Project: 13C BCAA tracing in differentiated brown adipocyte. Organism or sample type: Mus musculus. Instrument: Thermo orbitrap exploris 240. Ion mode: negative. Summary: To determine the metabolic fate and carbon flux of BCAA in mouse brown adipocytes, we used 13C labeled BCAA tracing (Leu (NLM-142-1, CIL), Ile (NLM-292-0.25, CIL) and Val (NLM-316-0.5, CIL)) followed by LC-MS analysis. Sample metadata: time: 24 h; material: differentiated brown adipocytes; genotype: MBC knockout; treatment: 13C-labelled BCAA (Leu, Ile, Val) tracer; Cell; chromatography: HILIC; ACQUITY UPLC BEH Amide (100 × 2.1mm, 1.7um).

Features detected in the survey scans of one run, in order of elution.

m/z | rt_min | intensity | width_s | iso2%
111.947 | 2.72 | 9.3e4 | 76 | -
392.919 | 2.72 | 9.3e4 | 19 | -
201.906 | 2.72 | 7.5e4 | 19 | -
280.033 | 2.72 | 7.0e4 | 42 | -
283.995 | 2.72 | 6.6e4 | 21 | -
139.991 | 2.72 | 6.6e4 | 7 | -
243.076 | 2.72 | 6.5e4 | 7 | -
133.078 | 2.74 | 6.5e5 | 17 | -
237.055 | 2.74 | 2.3e5 | 8 | -
278.052 | 2.74 | 1.7e5 | 22 | -
250.057 | 2.74 | 1.5e5 | 11 | -
225.044 | 2.74 | 1.5e5 | 23 | -
215.033 | 2.74 | 1.3e5 | 11 | -
280.068 | 2.74 | 1.1e5 | 21 | -
309.119 | 2.74 | 7.9e4 | 7 | -
197.001 | 2.74 | 7.4e4 | 4 | -
218.046 | 2.74 | 7.1e4 | 16 | -
95.025 | 2.74 | 6.6e4 | 8 | -
202.073 | 2.75 | 9.9e5 | 15 | -
112.004 | 2.75 | 2.8e5 | 50 | -
105.019 | 2.75 | 2.6e5 | 9 | -
239.077 | 2.75 | 2.5e5 | 11 | -
165.078 | 2.75 | 1.7e5 | 13 | -
79.957 | 2.75 | 1.6e5 | 22 | -
187.960 | 2.75 | 1.6e5 | 25 | -
391.982 | 2.75 | 1.1e5 | 19 | -
289.902 | 2.75 | 1.1e5 | 23 | -
395.008 | 2.75 | 8.6e4 | 10 | -
226.021 | 2.75 | 7.5e4 | 33 | -
126.020 | 2.75 | 6.5e4 | 17 | -
411.151 | 2.77 | 7.6e4 | 8 | -
177.023 | 2.78 | 3.2e5 | 22 | -
138.990 | 2.78 | 1.1e5 | 24 | -
307.067 | 2.78 | 9.8e4 | 11 | -
229.020 | 2.80 | 2.8e5 | 22 | -
417.003 | 2.80 | 2.4e5 | 20 | -
254.965 | 2.80 | 2.1e5 | 25 | -
127.001 | 2.80 | 1.7e5 | 31 | -
285.119 | 2.80 | 9.9e4 | 11 | -
163.040 | 2.81 | 2.4e5 | 7 | -
225.927 | 2.81 | 1.4e5 | 39 | -
483.273 | 2.81 | 1.0e5 | 14 | -
134.047 | 2.81 | 9.4e4 | 6 | -
386.130 | 2.81 | 8.4e4 | 7 | -
340.124 | 2.81 | 7.5e4 | 10 | -
144.967 | 2.82 | 5.0e5 | 28 | -
203.074 | 2.82 | 3.6e5 | 11 | -
114.995 | 2.82 | 1.2e5 | 23 | -
166.015 | 2.82 | 1.0e5 | 7 | -
432.976 | 2.82 | 9.9e4 | 21 | -
234.970 | 2.82 | 8.3e4 | 25 | -
255.028 | 2.82 | 6.8e4 | 10 | -
247.918 | 2.82 | 6.7e4 | 28 | -
294.083 | 2.84 | 9.0e5 | 11 | -
481.257 | 2.84 | 2.5e5 | 19 | -
257.015 | 2.84 | 1.9e5 | 22 | -
176.002 | 2.84 | 1.8e5 | 10 | -
147.066 | 2.84 | 1.3e5 | 24 | -
161.045 | 2.84 | 1.2e5 | 28 | -
200.017 | 2.84 | 8.5e4 | 11 | -
202.097 | 2.84 | 7.8e4 | 7 | -
282.047 | 2.84 | 7.2e4 | 15 | -
274.102 | 2.84 | 6.9e4 | 34 | -
242.044 | 2.85 | 5.1e5 | 11 | 36
240.036 | 2.85 | 3.6e5 | 38 | -
99.009 | 2.85 | 2.5e5 | 10 | -
84.009 | 2.85 | 2.5e5 | 32 | -
124.984 | 2.85 | 1.5e5 | 52 | -
272.993 | 2.85 | 1.3e5 | 22 | -
241.070 | 2.85 | 6.6e4 | 23 | -
237.062 | 2.87 | 5.3e5 | 21 | -
269.063 | 2.87 | 4.8e5 | 11 | -
114.020 | 2.87 | 3.0e5 | 13 | -
244.998 | 2.87 | 2.6e5 | 20 | -
203.087 | 2.87 | 2.6e5 | 9 | -
279.010 | 2.87 | 1.8e5 | 15 | -
202.089 | 2.87 | 1.7e5 | 4 | -
184.986 | 2.87 | 1.2e5 | 19 | -
166.014 | 2.87 | 9.0e4 | 3 | -
202.101 | 2.87 | 6.5e4 | 3 | -
262.057 | 2.88 | 1.8e5 | 21 | -
323.107 | 2.88 | 1.6e5 | 13 | -
218.989 | 2.88 | 1.0e5 | 16 | -
202.051 | 2.88 | 7.3e4 | 15 | -
206.067 | 2.88 | 6.7e4 | 4 | -
95.025 | 2.90 | 6.8e4 | 25 | -
133.078 | 2.91 | 5.7e5 | 13 | -
90.083 | 2.91 | 3.1e5 | 11 | -
315.140 | 2.91 | 2.3e5 | 19 | -
198.028 | 2.91 | 1.0e5 | 3 | -
199.036 | 2.91 | 9.7e4 | 7 | -
127.017 | 2.91 | 9.6e4 | 20 | -
366.987 | 2.91 | 9.2e4 | 11 | -
333.092 | 2.92 | 9.8e5 | 26 | -
117.019 | 2.92 | 6.7e5 | 9 | -
307.030 | 2.92 | 3.5e5 | 8 | -
200.081 | 2.92 | 7.2e4 | 10 | -
219.095 | 2.94 | 1.8e5 | 9 | -
154.026 | 2.94 | 1.1e5 | 10 | -
339.968 | 2.94 | 6.5e4 | 8 | -
